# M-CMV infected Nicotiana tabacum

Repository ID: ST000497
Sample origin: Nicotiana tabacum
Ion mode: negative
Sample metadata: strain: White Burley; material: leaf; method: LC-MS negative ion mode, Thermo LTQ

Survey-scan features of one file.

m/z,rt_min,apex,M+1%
753.5,5.47,3.0e3,-
793.8,5.47,3.0e3,-
411.5,5.47,2.1e3,-
377.3,5.47,1.9e3,-
182.2,5.47,1.5e3,-
139.0,5.47,1.5e3,-
757.4,5.47,1.5e3,-
850.6,5.47,1.5e3,-
609.8,5.47,1.4e3,-
854.7,5.47,1.4e3,-
503.4,5.47,1.2e3,-
957.4,5.48,5.0e3,56
826.7,5.48,1.4e3,-
100.0,5.48,1.2e3,-
188.4,5.48,1.1e3,-
649.1,5.48,3.2e3,-
611.3,5.48,3.1e3,-
418.5,5.48,3.1e3,-
824.8,5.48,2.7e3,-
564.6,5.48,2.5e3,-
226.3,5.48,2.4e3,-
549.6,5.48,1.9e3,-
136.0,5.48,1.3e3,-
858.7,5.49,3.7e3,-
342.5,5.49,2.8e3,-
823.6,5.49,2.6e3,-
415.3,5.49,2.1e3,-
840.8,5.49,2.1e3,-
491.3,5.49,1.8e3,-
890.5,5.49,1.8e3,-
927.6,5.49,1.7e3,-
641.5,5.49,1.7e3,-
842.9,5.49,1.6e3,-
892.4,5.49,1.6e3,-
920.6,5.49,1.5e3,-
783.7,5.49,1.4e3,-
900.6,5.49,1.3e3,-
794.8,5.49,1.3e3,-
168.2,5.49,1.2e3,-
365.1,5.49,1.2e3,-
930.8,5.50,2.1e3,-
779.6,5.50,1.8e3,-
811.6,5.50,1.7e3,66
233.3,5.50,1.2e3,-
189.2,5.50,1.2e3,-
922.6,5.50,9.8e2,-
249.4,5.51,2.8e3,-
292.4,5.51,2.4e3,-
694.5,5.51,2.1e3,-
496.4,5.51,2.0e3,-
391.4,5.51,1.9e3,-
893.8,5.51,1.6e3,-
413.3,5.51,1.5e3,-
669.6,5.51,4.6e3,-
721.6,5.51,4.3e3,-
607.2,5.51,2.4e3,-
597.6,5.51,2.4e3,-
715.7,5.51,2.2e3,-
863.9,5.51,2.1e3,68
943.1,5.51,2.1e3,-
855.8,5.51,1.8e3,-
85.0,5.51,1.8e3,-
258.4,5.51,1.7e3,-
643.9,5.51,1.7e3,-
687.7,5.51,1.4e3,-
120.0,5.51,1.2e3,-
968.9,5.51,9.1e2,-
106.9,5.52,4.8e3,-
863.4,5.52,4.1e3,35
954.4,5.52,3.8e3,-
807.8,5.52,2.9e3,-
487.5,5.52,2.3e3,-
356.3,5.52,2.3e3,-
608.6,5.52,2.3e3,-
780.7,5.52,2.2e3,-
730.8,5.52,2.0e3,-
889.5,5.52,1.9e3,-
144.2,5.52,1.8e3,-
467.4,5.52,1.5e3,-
231.3,5.52,1.3e3,-
170.2,5.52,1.1e3,-
264.3,5.52,9.2e2,-
435.5,5.53,3.9e3,37
807.5,5.53,3.2e3,-
758.3,5.53,2.9e3,-
478.6,5.53,2.6e3,-
596.5,5.53,2.0e3,-
895.7,5.53,1.9e3,-
787.6,5.53,1.6e3,-
782.7,5.53,1.6e3,-
735.6,5.53,1.5e3,-
175.1,5.53,1.4e3,-
740.6,5.53,3.5e3,-
903.5,5.53,3.4e3,56
106.3,5.53,3.0e3,-
610.6,5.53,2.5e3,-
658.8,5.53,2.1e3,-
553.4,5.53,2.0e3,-
929.0,5.53,1.9e3,-
724.7,5.53,1.9e3,-
631.5,5.53,1.5e3,-
619.7,5.53,1.4e3,-
372.5,5.54,4.6e3,-
523.5,5.54,3.6e3,-
497.5,5.54,3.4e3,-
732.7,5.54,3.3e3,-
805.6,5.54,3.0e3,-
615.5,5.54,2.4e3,61
694.8,5.54,2.3e3,-
879.6,5.54,2.1e3,-
865.6,5.54,2.0e3,-
317.2,5.54,1.9e3,-
797.8,5.54,1.9e3,81
617.5,5.54,1.5e3,-
657.4,5.54,1.5e3,-
538.7,5.54,1.3e3,-
887.4,5.55,4.5e3,39
873.1,5.55,4.2e3,-
830.5,5.55,4.1e3,-
863.1,5.55,3.2e3,-
528.7,5.55,2.3e3,-
902.6,5.55,2.3e3,-
764.7,5.55,2.2e3,-
399.8,5.55,2.1e3,-
148.1,5.55,2.1e3,-
314.9,5.55,1.9e3,-
967.6,5.55,1.1e3,-
701.6,5.55,4.5e3,-
803.7,5.55,3.2e3,-
734.8,5.55,2.4e3,-
652.8,5.55,2.3e3,-
894.2,5.55,1.6e3,-
425.5,5.56,4.6e3,-
741.6,5.56,4.6e3,40
806.6,5.56,4.5e3,-
817.5,5.56,4.4e3,-
702.5,5.56,3.6e3,-
744.9,5.56,3.1e3,-
803.9,5.56,3.0e3,-
146.1,5.56,2.4e3,-
424.5,5.56,2.2e3,-
927.3,5.56,1.7e3,-
771.9,5.56,1.2e3,-
524.5,5.56,1.1e3,-
625.0,5.56,1.1e3,-
855.5,5.57,3.0e3,-
803.1,5.57,2.4e3,-
116.0,5.57,1.1e3,-
598.7,5.57,8.4e2,-
471.5,5.57,3.3e3,-
370.7,5.57,3.1e3,-
901.8,5.57,2.0e3,-
906.6,5.57,1.4e3,-
779.6,5.58,2.5e3,-
229.1,5.58,1.1e3,-
371.4,5.59,4.0e3,-
429.2,5.59,2.9e3,-
923.6,5.59,2.4e3,66
323.4,5.59,2.3e3,-
825.7,5.59,2.1e3,-
465.5,5.59,2.1e3,-
207.2,5.59,1.2e3,-
627.0,5.60,4.8e3,42
687.7,5.60,4.0e3,47
914.8,5.60,3.5e3,-
613.2,5.60,3.3e3,-
685.1,5.60,3.3e3,-
757.7,5.60,2.3e3,-
899.4,5.60,1.9e3,-
120.0,5.60,1.1e3,-
726.6,5.61,3.6e3,-
888.2,5.61,3.1e3,-
591.4,5.61,2.5e3,-
369.5,5.61,2.4e3,-
949.5,5.61,2.1e3,-
365.2,5.61,1.7e3,-
521.6,5.61,1.6e3,-
557.6,5.61,1.4e3,-
975.9,5.61,1.2e3,-
877.7,5.61,4.4e3,35
578.3,5.61,4.3e3,-
748.8,5.61,3.2e3,-
767.7,5.61,2.1e3,-
881.4,5.61,1.9e3,-
967.5,5.61,1.6e3,-
341.4,5.62,3.9e3,-
788.9,5.62,2.7e3,-
768.8,5.62,2.4e3,-
588.5,5.62,1.8e3,-
541.7,5.62,1.4e3,-
641.8,5.62,1.4e3,-
482.5,5.62,1.2e3,-
264.5,5.62,1.1e3,-
643.7,5.62,1.1e3,-
706.8,5.62,9.6e2,-
737.6,5.63,2.4e3,-
956.6,5.63,2.3e3,-
181.2,5.63,2.3e3,-
479.5,5.63,2.0e3,-
394.2,5.63,1.8e3,-
